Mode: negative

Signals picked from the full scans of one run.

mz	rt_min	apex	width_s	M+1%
174.857	10.10	2.7e1	10	-
236.869	10.10	1.4e1	6	-
503.725	10.10	1.2e1	9	-
243.843	10.10	1.2e1	8	-
140.894	10.12	3.0e1	52	-
360.718	10.12	2.3e1	8	-
190.883	10.12	2.1e1	10	-
457.777	10.12	1.9e1	8	-
531.698	10.12	1.7e1	7	-
201.885	10.12	1.5e1	6	-
112.982	10.12	8.1e0	7	-
323.768	10.12	7.1e0	12	-
305.774	10.14	3.0e1	7	-
342.841	10.14	2.4e1	11	-
262.808	10.14	2.2e1	11	-
145.891	10.14	2.1e1	16	-
261.812	10.14	1.6e1	15	-
241.852	10.14	1.1e1	13	-
202.886	10.15	3.5e1	38	-
102.961	10.15	2.1e1	13	-
166.886	10.15	1.8e1	23	-
192.880	10.15	1.6e1	29	-
218.820	10.15	1.5e1	9	-
104.926	10.15	1.2e1	21	-
640.639	10.17	1.5e1	9	-
134.887	10.17	1.0e1	12	-
102.929	10.19	3.2e1	9	-
176.851	10.19	1.8e1	20	-
208.868	10.19	9.6e0	9	-
190.880	10.20	2.8e1	23	-
217.817	10.20	1.6e1	7	-
408.679	10.20	9.1e0	5	-
659.578	10.20	9.1e0	11	-
100.927	10.22	2.2e1	8	-
160.931	10.22	1.0e1	17	-
402.787	10.22	1.0e1	8	-
166.883	10.24	2.0e1	6	-
418.783	10.24	1.8e1	14	-
527.692	10.24	1.4e1	12	-
429.789	10.25	2.8e1	12	-
316.856	10.25	1.1e1	7	-
357.702	10.25	9.1e0	8	-
243.853	10.27	2.0e1	8	-
174.888	10.29	1.7e1	16	-
220.817	10.29	1.7e1	14	-
163.880	10.29	1.5e1	8	-
264.809	10.29	1.3e1	10	-
430.778	10.29	1.2e1	9	-
103.916	10.29	8.9e0	7	-
167.962	10.29	7.1e0	5	-
300.782	10.31	2.4e1	11	-
529.695	10.31	1.9e1	9	-
248.847	10.31	1.4e1	9	-
184.887	10.31	1.4e1	13	-
338.791	10.31	1.3e1	6	-
712.553	10.31	7.1e0	9	-
102.934	10.32	3.0e1	11	-
342.846	10.32	2.7e1	7	-
180.935	10.32	1.4e1	22	-
578.589	10.32	1.1e1	7	-
306.774	10.34	3.6e1	19	-
308.773	10.34	2.8e1	14	-
261.805	10.34	1.5e1	14	-
595.584	10.34	9.1e0	7	-
307.772	10.36	2.3e1	31	-
258.816	10.36	1.4e1	8	-
365.713	10.36	1.1e1	6	-
201.882	10.36	1.0e1	7	-
118.926	10.36	9.1e0	6	-
305.771	10.37	2.9e1	15	-
187.880	10.37	1.6e1	20	-
248.930	10.37	1.1e1	17	-
270.855	10.39	3.2e1	16	-
102.964	10.39	2.3e1	6	-
401.796	10.39	2.1e1	6	-
533.697	10.39	1.0e1	14	-
764.552	10.39	1.0e1	10	-
296.787	10.41	1.9e1	10	-
136.888	10.41	1.1e1	14	-
240.859	10.42	3.1e1	15	-
446.693	10.42	1.4e1	8	-
158.929	10.42	1.1e1	10	-
145.893	10.44	1.6e1	27	-
176.900	10.44	8.7e0	7	-
429.788	10.46	2.3e1	8	-
148.901	10.46	1.6e1	9	-
129.930	10.46	9.7e0	18	-
143.894	10.48	2.9e1	8	-
271.857	10.48	1.1e1	9	-
160.927	10.48	8.1e0	17	-
184.884	10.49	1.8e1	26	-
123.966	10.49	1.2e1	9	-
480.699	10.49	1.2e1	9	-
363.704	10.49	1.2e1	14	-
140.892	10.51	2.4e1	17	-
496.723	10.51	1.9e1	6	-
597.616	10.51	9.8e0	8	-
237.861	10.53	1.6e1	35	-
564.689	10.53	1.5e1	13	-
102.931	10.54	3.3e1	77	-
342.846	10.54	2.3e1	7	-
429.781	10.56	3.2e1	11	-
143.892	10.56	3.1e1	52	-
137.003	10.56	2.3e1	59	-
242.851	10.56	2.0e1	7	-
243.846	10.56	1.9e1	12	-
308.767	10.56	1.8e1	12	-
214.823	10.56	1.1e1	13	-
300.853	10.56	1.0e1	9	-
488.767	10.56	1.0e1	8	-
543.701	10.56	7.1e0	8	-
144.892	10.58	3.5e1	10	-
306.776	10.58	2.8e1	8	-
148.896	10.58	2.2e1	48	-
142.891	10.58	1.7e1	15	-
236.858	10.58	1.5e1	7	-
216.821	10.58	1.4e1	12	-
176.892	10.58	9.3e0	9	-
250.936	10.58	8.2e0	13	-
377.698	10.58	7.1e0	8	-
174.855	10.59	2.4e1	17	-
220.816	10.59	2.2e1	21	-
365.717	10.59	1.3e1	8	-
252.848	10.59	1.2e1	10	-
490.733	10.61	1.7e1	8	-
316.850	10.61	1.7e1	7	-
326.805	10.61	1.2e1	9	-
344.844	10.63	3.0e1	15	-
238.861	10.63	2.1e1	14	-
383.784	10.63	8.7e0	7	-
308.770	10.65	2.4e1	14	-
206.868	10.65	1.8e1	22	-
299.776	10.65	1.5e1	10	-
134.887	10.65	9.1e0	9	-
242.895	10.65	7.5e0	10	-
527.685	10.66	1.7e1	10	-
562.690	10.66	1.5e1	8	-
239.864	10.68	1.4e1	7	-
392.789	10.68	8.1e0	10	-
574.680	10.68	7.1e0	9	-
118.919	10.70	1.0e1	7	-
344.850	10.71	2.4e1	9	-
320.742	10.71	1.8e1	10	-
302.777	10.73	3.0e1	19	-
431.783	10.73	1.1e1	10	-
671.563	10.73	7.0e0	5	-
187.880	10.75	1.1e1	9	-
100.929	10.76	3.1e1	52	-
429.789	10.76	2.7e1	19	-
531.694	10.76	1.6e1	13	-
174.892	10.76	1.6e1	6	-
189.878	10.76	1.5e1	8	-
104.927	10.76	1.1e1	20	-
411.750	10.76	1.1e1	7	-
261.859	10.76	8.1e0	7	-
305.771	10.78	2.4e1	8	-
320.748	10.78	2.3e1	11	-
316.744	10.78	1.5e1	7	-
528.653	10.78	9.1e0	6	-
242.848	10.80	2.9e1	9	-
160.928	10.80	1.4e1	19	-
365.714	10.80	1.2e1	8	-
542.705	10.80	1.0e1	12	-
174.855	10.82	3.4e1	9	-
302.780	10.82	2.3e1	6	-
243.847	10.82	2.0e1	4	-
222.813	10.82	1.5e1	13	-
145.890	10.82	1.4e1	10	-
184.889	10.82	1.4e1	9	-
488.761	10.82	1.1e1	6	-
449.683	10.82	1.1e1	10	-
182.930	10.82	9.1e0	8	-
177.855	10.82	7.1e0	9	-
245.810	10.83	1.6e1	8	-
271.852	10.83	1.3e1	12	-
324.744	10.83	9.7e0	13	-
442.689	10.85	1.3e1	8	-
218.815	10.85	1.1e1	13	-
676.578	10.85	8.4e0	7	-
114.930	10.85	8.1e0	13	-
240.852	10.87	3.0e1	8	-
144.888	10.87	2.8e1	18	-
140.895	10.87	2.3e1	33	-
258.823	10.87	2.1e1	12	-
180.933	10.87	1.1e1	23	-
257.823	10.87	9.3e0	7	-
307.774	10.88	2.5e1	8	-
242.854	10.88	2.1e1	8	-
430.784	10.88	1.7e1	14	-
217.817	10.88	1.1e1	6	-
270.853	10.90	3.0e1	18	-
535.708	10.90	9.1e0	9	-
270.858	10.92	3.5e1	7	-
245.806	10.92	1.4e1	10	-
158.935	10.92	1.3e1	5	-
144.892	10.93	3.0e1	10	-
331.772	10.93	9.1e0	7	-
114.926	10.93	8.1e0	8	-
260.808	10.95	2.0e1	21	-
163.885	10.95	1.5e1	15	-
420.745	10.95	1.4e1	6	-
261.810	10.95	1.4e1	8	-
344.844	10.99	3.3e1	13	-
262.806	10.99	2.5e1	6	-
538.708	10.99	1.3e1	8	-
134.887	10.99	6.1e0	11	-
318.739	11.00	2.0e1	11	-
298.788	11.00	1.5e1	7	-
527.696	11.00	1.4e1	8	-
237.864	11.00	1.3e1	11	-
192.882	11.02	1.5e1	6	-
257.817	11.02	1.0e1	11	-
208.866	11.02	9.1e0	5	-
431.785	11.02	6.7e0	8	-
340.843	11.04	3.0e1	8	-
420.779	11.04	9.1e0	10	-
270.849	11.05	2.9e1	9	-
258.816	11.05	1.9e1	5	-
303.770	11.05	1.7e1	10	-
140.891	11.05	1.6e1	12	-
174.857	11.07	3.4e1	38	-
270.854	11.09	3.2e1	7	-
340.848	11.09	2.8e1	37	-
192.886	11.09	1.3e1	6	-
566.708	11.09	1.3e1	5	-
166.884	11.09	1.1e1	9	-
596.668	11.09	9.4e0	11	-
246.847	11.10	2.6e1	29	-
174.892	11.10	2.1e1	11	-
490.770	11.10	1.4e1	9	-
101.923	11.10	6.1e0	13	-
204.882	11.12	1.7e1	6	-
298.783	11.12	1.1e1	10	-
190.882	11.14	2.2e1	30	-
265.137	11.14	1.6e1	7	-
118.918	11.14	1.1e1	8	-
305.772	11.16	2.4e1	21	-
418.775	11.16	2.2e1	20	-
243.848	11.16	1.8e1	9	-
206.869	11.16	1.1e1	8	-
219.822	11.16	7.1e0	7	-
144.888	11.17	3.2e1	14	-
310.768	11.17	1.6e1	11	-
184.879	11.17	1.3e1	7	-
143.892	11.19	2.7e1	23	-
220.819	11.19	2.1e1	11	-
145.890	11.19	2.0e1	10	-
319.747	11.19	1.4e1	9	-
271.858	11.19	9.1e0	7	-
201.886	11.21	2.1e1	9	-
258.810	11.21	1.9e1	8	-
208.865	11.21	1.2e1	10	-
237.864	11.21	6.1e0	6	-
307.773	11.22	2.0e1	9	-
302.777	11.24	2.2e1	12	-
188.879	11.24	1.9e1	26	-
261.813	11.24	1.6e1	12	-
160.929	11.24	1.0e1	13	-
572.678	11.24	9.1e0	9	-
240.858	11.26	2.7e1	20	-
529.693	11.26	2.3e1	12	-
176.887	11.26	1.4e1	7	-
301.775	11.26	1.2e1	6	-
216.821	11.27	2.0e1	8	-
148.898	11.27	1.7e1	11	-
176.854	11.29	2.3e1	12	-
305.777	11.29	1.2e1	9	-
472.707	11.29	1.1e1	6	-
214.822	11.29	1.0e1	11	-
126.898	11.29	6.9e0	6	-
304.769	11.31	2.3e1	14	-
102.961	11.31	2.0e1	48	-
129.928	11.31	1.1e1	11	-
294.801	11.31	1.1e1	7	-
136.887	11.31	1.0e1	12	-
134.886	11.31	9.1e0	21	-
104.926	11.34	1.3e1	22	-
302.770	11.36	2.6e1	5	-
307.775	11.36	2.2e1	5	-
201.889	11.36	1.9e1	11	-
178.844	11.36	1.7e1	8	-
245.808	11.36	1.0e1	12	-
182.928	11.36	8.1e0	16	-
262.807	11.38	2.1e1	10	-
112.984	11.38	1.2e1	11	-
104.923	11.38	1.1e1	13	-
244.845	11.39	2.8e1	7	-
166.888	11.39	1.5e1	7	-
364.718	11.39	1.5e1	7	-
527.687	11.39	1.4e1	10	-
270.768	11.39	7.1e0	16	-
492.719	11.41	1.8e1	13	-
533.689	11.41	1.3e1	6	-
123.962	11.41	1.0e1	9	-
186.882	11.41	9.1e0	13	-
429.787	11.44	3.5e1	35	-
180.932	11.46	1.6e1	20	-
260.815	11.48	2.1e1	15	-
336.786	11.48	8.6e0	7	-
118.917	11.48	8.1e0	11	-
219.816	11.48	5.1e0	8	-
166.885	11.50	1.3e1	11	-
358.740	11.50	1.2e1	17	-
234.860	11.50	9.8e0	11	-
568.689	11.50	8.9e0	9	-
320.746	11.51	2.6e1	13	-
490.762	11.51	1.4e1	9	-
181.882	11.51	9.1e0	9	-
218.820	11.53	1.6e1	14	-
123.967	11.53	9.1e0	6	-
430.783	11.55	1.8e1	17	-
188.882	11.55	1.7e1	9	-
418.783	11.55	1.5e1	10	-
297.140	11.55	1.4e1	12	-
145.893	11.56	2.0e1	23	-
401.795	11.56	1.6e1	8	-
494.718	11.56	1.4e1	6	-
644.620	11.56	8.1e0	9	-
317.758	11.58	1.9e1	7	-
533.697	11.58	1.7e1	12	-
198.891	11.60	1.8e1	13	-
176.886	11.60	1.4e1	8	-
321.750	11.60	1.1e1	9	-
420.774	11.60	1.1e1	8	-
146.890	11.61	3.5e1	5	-
104.923	11.61	1.0e1	9	-
101.965	11.63	2.0e1	13	-
348.828	11.63	9.1e0	11	-
270.858	11.65	2.6e1	18	-
244.851	11.65	1.8e1	11	-
174.893	11.65	1.8e1	9	-
187.881	11.65	1.3e1	14	-
201.884	11.67	2.6e1	19	-
143.894	11.67	2.3e1	18	-
101.927	11.67	1.0e1	12	-
220.819	11.68	1.5e1	17	-
496.712	11.68	1.1e1	6	-
429.781	11.70	2.7e1	10	-
307.772	11.70	1.4e1	13	-
458.782	11.70	6.1e0	9	-
248.925	11.70	5.4e0	6	-
104.926	11.72	1.2e1	27	-
297.786	11.72	8.4e0	9	-
310.767	11.73	1.7e1	9	-
136.885	11.73	1.0e1	8	-
297.143	11.73	1.0e1	5	-
649.620	11.73	7.1e0	10	-
648.603	11.73	7.1e0	7	-
204.879	11.75	2.1e1	26	-
148.894	11.75	1.3e1	19	-
345.854	11.75	7.9e0	8	-
102.928	11.77	2.6e1	9	-
134.888	11.77	1.1e1	11	-
319.743	11.77	1.1e1	7	-
117.923	11.78	2.3e1	28	-
320.743	11.78	1.9e1	11	-
140.895	11.80	2.0e1	9	-
142.883	11.80	1.8e1	11	-
188.877	11.80	1.1e1	11	-
475.786	11.80	1.1e1	7	-
484.696	11.82	1.3e1	8	-
114.932	11.82	1.0e1	6	-
321.745	11.82	9.1e0	9	-
429.787	11.84	3.5e1	34	-
198.891	11.84	1.2e1	7	-
118.919	11.84	1.2e1	13	-
102.929	11.85	2.9e1	30	-
123.965	11.85	9.1e0	10	-
342.837	11.87	2.0e1	8	-
238.860	11.87	1.3e1	8	-
300.856	11.87	1.1e1	11	-
305.861	11.87	6.6e0	7	-
340.849	11.89	2.8e1	14	-
190.881	11.89	2.0e1	29	-
189.850	11.89	9.5e0	10	-
176.854	11.90	2.1e1	7	-
485.262	11.90	1.7e1	18	-
163.885	11.90	1.1e1	16	-
180.839	11.90	8.1e0	10	-
198.888	11.92	1.8e1	21	-
112.980	11.92	1.1e1	14	-
184.885	11.94	1.6e1	22	-
531.704	11.94	1.5e1	15	-
303.769	11.94	1.1e1	8	-
304.771	11.95	2.1e1	12	-
176.889	11.95	9.5e0	9	-
117.919	11.97	2.1e1	8	-
296.786	11.97	1.8e1	8	-
118.924	11.97	1.6e1	9	-
240.854	11.99	2.8e1	13	-
344.836	11.99	2.5e1	14	-
242.858	11.99	2.3e1	4	-
246.848	11.99	2.0e1	6	-
321.745	11.99	1.1e1	6	-
192.881	11.99	9.1e0	17	-
158.930	11.99	8.5e0	8	-
259.813	12.01	1.4e1	19	-
488.771	12.01	1.3e1	4	-
208.871	12.01	7.1e0	8	-
204.882	12.04	1.8e1	5	-
